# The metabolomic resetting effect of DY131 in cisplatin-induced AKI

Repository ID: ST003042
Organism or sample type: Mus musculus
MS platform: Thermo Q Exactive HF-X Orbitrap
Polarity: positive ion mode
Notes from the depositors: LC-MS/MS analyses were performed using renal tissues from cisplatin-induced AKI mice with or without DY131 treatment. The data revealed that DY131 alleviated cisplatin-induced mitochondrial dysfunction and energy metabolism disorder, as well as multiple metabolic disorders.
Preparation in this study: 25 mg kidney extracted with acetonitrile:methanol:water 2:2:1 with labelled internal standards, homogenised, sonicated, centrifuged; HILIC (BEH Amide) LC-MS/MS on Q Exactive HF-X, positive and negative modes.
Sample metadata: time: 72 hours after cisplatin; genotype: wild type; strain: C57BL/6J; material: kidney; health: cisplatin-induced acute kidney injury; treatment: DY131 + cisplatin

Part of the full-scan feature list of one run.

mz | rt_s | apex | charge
136.6 | 237 | 7.2e5 | -
137.5 | 237 | 6.6e5 | -
380.1 | 237 | 5.9e5 | 1
738.4 | 239 | 3.4e6 | 1
738.9 | 239 | 2.5e6 | 1
760.5 | 240 | 3.5e6 | 1
782.5 | 240 | 3.5e6 | 1
783.0 | 240 | 2.9e6 | -
761.0 | 240 | 2.7e6 | 1
141.1 | 240 | 1.1e6 | 1
559.1 | 240 | 7.4e5 | 1
528.0 | 240 | 5.1e5 | -
804.5 | 241 | 2.7e6 | 1
805.0 | 241 | 2.1e6 | 1
240.1 | 241 | 1.1e6 | 1
527.7 | 241 | 6.5e5 | -
826.5 | 242 | 2.0e6 | 1
291.1 | 242 | 1.7e6 | 1
307.0 | 242 | 1.7e6 | 1
827.0 | 242 | 1.6e6 | 1
557.7 | 243 | 4.8e5 | -
543.0 | 243 | 4.3e5 | -
542.3 | 244 | 9.4e5 | -
542.7 | 244 | 7.3e5 | -
557.0 | 244 | 1.3e6 | -
557.3 | 244 | 9.4e5 | -
849.0 | 244 | 8.8e5 | 1
141.1 | 244 | 7.5e5 | -
572.4 | 244 | 5.3e5 | -
587.0 | 244 | 4.5e5 | -
848.5 | 245 | 1.3e6 | 1
571.7 | 245 | 1.2e6 | 1
586.4 | 245 | 1.1e6 | 1
572.0 | 245 | 1.0e6 | -
586.7 | 245 | 7.6e5 | -
870.5 | 246 | 8.6e5 | 1
871.0 | 246 | 7.1e5 | 1
158.1 | 246 | 5.5e5 | -
892.5 | 246 | 5.3e5 | 1
146.0 | 248 | 4.6e6 | -
556.4 | 248 | 7.8e5 | -
893.0 | 248 | 5.0e5 | 1
601.0 | 249 | 8.4e5 | 1
601.4 | 249 | 6.9e5 | -
615.7 | 250 | 6.7e5 | 1
616.0 | 250 | 5.6e5 | -
630.7 | 250 | 4.6e5 | -
191.0 | 251 | 8.2e5 | 1
260.2 | 251 | 7.5e5 | 1
630.4 | 251 | 5.6e5 | 1
152.1 | 252 | 1.6e6 | 1
220.1 | 252 | 8.4e5 | -
806.6 | 252 | 6.3e5 | -
158.1 | 252 | 5.9e5 | -
100.0 | 253 | 4.1e5 | -
158.1 | 255 | 6.3e5 | -
134.0 | 256 | 8.4e5 | -
316.2 | 256 | 5.5e5 | 1
159.0 | 258 | 4.1e5 | -
112.1 | 260 | 8.3e6 | -
144.1 | 260 | 1.9e6 | 1
244.1 | 261 | 6.4e5 | -
160.1 | 261 | 5.8e5 | -
546.3 | 261 | 5.1e5 | 1
361.3 | 264 | 2.0e6 | 1
188.1 | 264 | 6.1e5 | 1
621.3 | 264 | 4.5e5 | 1
118.1 | 266 | 9.1e5 | -
122.1 | 266 | 5.9e5 | -
223.1 | 267 | 5.6e5 | -
127.1 | 268 | 3.3e6 | -
246.2 | 268 | 1.9e6 | 1
526.3 | 268 | 9.7e5 | 1
99.1 | 270 | 4.4e5 | -
583.3 | 273 | 5.9e5 | 1
341.3 | 273 | 5.3e5 | 1
302.2 | 276 | 9.5e5 | 1
738.1 | 276 | 4.8e5 | -
90.1 | 278 | 4.5e5 | -
89.0 | 280 | 1.4e6 | -
232.2 | 282 | 5.4e6 | 1
796.8 | 283 | 5.1e5 | 1
767.5 | 283 | 5.0e5 | 1
782.1 | 283 | 4.7e5 | 1
166.1 | 285 | 1.6e7 | 1
120.1 | 285 | 9.7e6 | 1
103.1 | 285 | 7.7e5 | -
251.1 | 285 | 5.0e5 | 1
811.5 | 285 | 4.4e5 | 1
152.1 | 286 | 1.3e7 | 1
284.1 | 286 | 7.1e6 | 1
188.1 | 286 | 1.7e6 | -
205.1 | 286 | 1.5e6 | -
306.1 | 286 | 5.5e5 | -
193.0 | 286 | 4.3e5 | -
104.1 | 287 | 6.6e7 | -
132.1 | 288 | 2.2e7 | 1
86.1 | 288 | 3.1e6 | -
135.1 | 288 | 1.3e6 | -
104.1 | 290 | 4.8e8 | 1
207.2 | 290 | 8.2e6 | 1
104.4 | 290 | 9.8e5 | -
118.1 | 294 | 7.9e7 | 1
221.2 | 294 | 1.4e7 | 1
235.2 | 294 | 1.4e6 | -
127.1 | 294 | 7.7e5 | -
140.1 | 295 | 6.3e5 | -
220.1 | 295 | 5.2e5 | -
132.1 | 299 | 1.6e7 | -
86.1 | 299 | 3.9e6 | 1
218.1 | 303 | 4.3e6 | 1
130.1 | 303 | 1.1e6 | -
282.1 | 305 | 1.7e6 | 1
181.0 | 307 | 5.0e6 | -
222.1 | 307 | 1.6e6 | 1
165.1 | 307 | 1.4e6 | -
138.1 | 307 | 4.2e5 | -
136.1 | 308 | 4.5e6 | -
112.1 | 308 | 4.7e5 | -
150.1 | 309 | 5.2e6 | 1
133.0 | 309 | 9.7e5 | -
288.1 | 311 | 5.5e5 | 1
162.1 | 314 | 9.1e6 | 1
102.1 | 314 | 3.8e6 | -
116.1 | 314 | 6.0e5 | -
84.0 | 314 | 5.4e5 | -
120.1 | 315 | 2.9e7 | 1
176.2 | 316 | 5.2e5 | -
126.0 | 317 | 2.5e8 | 1
167.0 | 317 | 2.6e7 | 1
251.0 | 317 | 2.0e7 | 1
143.0 | 317 | 5.0e6 | -
626.1 | 317 | 3.3e6 | 1
108.0 | 317 | 2.0e6 | -
376.1 | 317 | 1.8e6 | -
876.1 | 317 | 1.1e6 | 1
518.1 | 317 | 4.7e5 | -
878.1 | 317 | 4.4e5 | -
137.1 | 318 | 9.0e6 | 1
501.1 | 318 | 4.0e6 | 1
751.1 | 318 | 1.0e6 | 1
276.1 | 318 | 8.3e5 | -
246.0 | 318 | 5.0e5 | -
187.0 | 319 | 6.9e5 | -
113.0 | 319 | 6.8e5 | -
212.1 | 322 | 1.7e6 | 1
118.1 | 323 | 1.4e7 | 1
229.2 | 323 | 2.5e6 | 1
276.2 | 323 | 1.1e6 | -
203.1 | 324 | 8.6e5 | -
141.1 | 325 | 3.1e6 | 1
204.1 | 327 | 8.4e7 | 1
182.1 | 327 | 3.6e6 | 1
241.2 | 327 | 5.9e5 | -
262.2 | 328 | 2.1e6 | 1
85.0 | 328 | 1.4e6 | -
188.1 | 330 | 6.9e5 | -
184.1 | 330 | 4.9e5 | -
116.1 | 332 | 2.7e7 | 1
192.0 | 333 | 2.1e6 | -
332.9 | 334 | 1.6e7 | -
84.9 | 334 | 2.9e6 | -
86.9 | 334 | 1.2e6 | -
182.9 | 334 | 5.5e5 | -
136.9 | 337 | 1.0e8 | 1
234.9 | 337 | 5.7e7 | 1
332.9 | 337 | 4.5e7 | 1
528.8 | 337 | 9.4e6 | 1
430.9 | 337 | 8.8e6 | 1
626.8 | 337 | 8.6e6 | 1
628.8 | 337 | 4.4e6 | 1
530.8 | 337 | 4.3e6 | -
432.9 | 337 | 3.1e6 | -
290.9 | 337 | 2.1e6 | -
724.8 | 337 | 2.1e6 | 1
372.8 | 337 | 1.6e6 | -
822.8 | 337 | 1.5e6 | 1
726.8 | 337 | 1.3e6 | -
666.8 | 337 | 1.2e6 | 1
336.9 | 337 | 1.2e6 | -
920.8 | 337 | 1.2e6 | -
824.8 | 337 | 1.1e6 | -
764.7 | 337 | 9.5e5 | 1
238.9 | 337 | 9.2e5 | -
470.8 | 337 | 8.5e5 | -
922.8 | 337 | 8.1e5 | 1
668.8 | 337 | 6.8e5 | -
862.7 | 337 | 6.7e5 | 1
532.8 | 337 | 6.4e5 | -
292.9 | 337 | 6.3e5 | -
568.8 | 337 | 5.9e5 | -
1018.7 | 337 | 5.7e5 | -
766.7 | 337 | 5.6e5 | -
140.9 | 337 | 5.5e5 | -
374.8 | 337 | 5.3e5 | -
864.7 | 337 | 5.3e5 | 1
962.7 | 337 | 5.3e5 | -
80.0 | 337 | 5.1e5 | -
960.7 | 337 | 4.5e5 | 1
192.9 | 337 | 4.2e5 | -
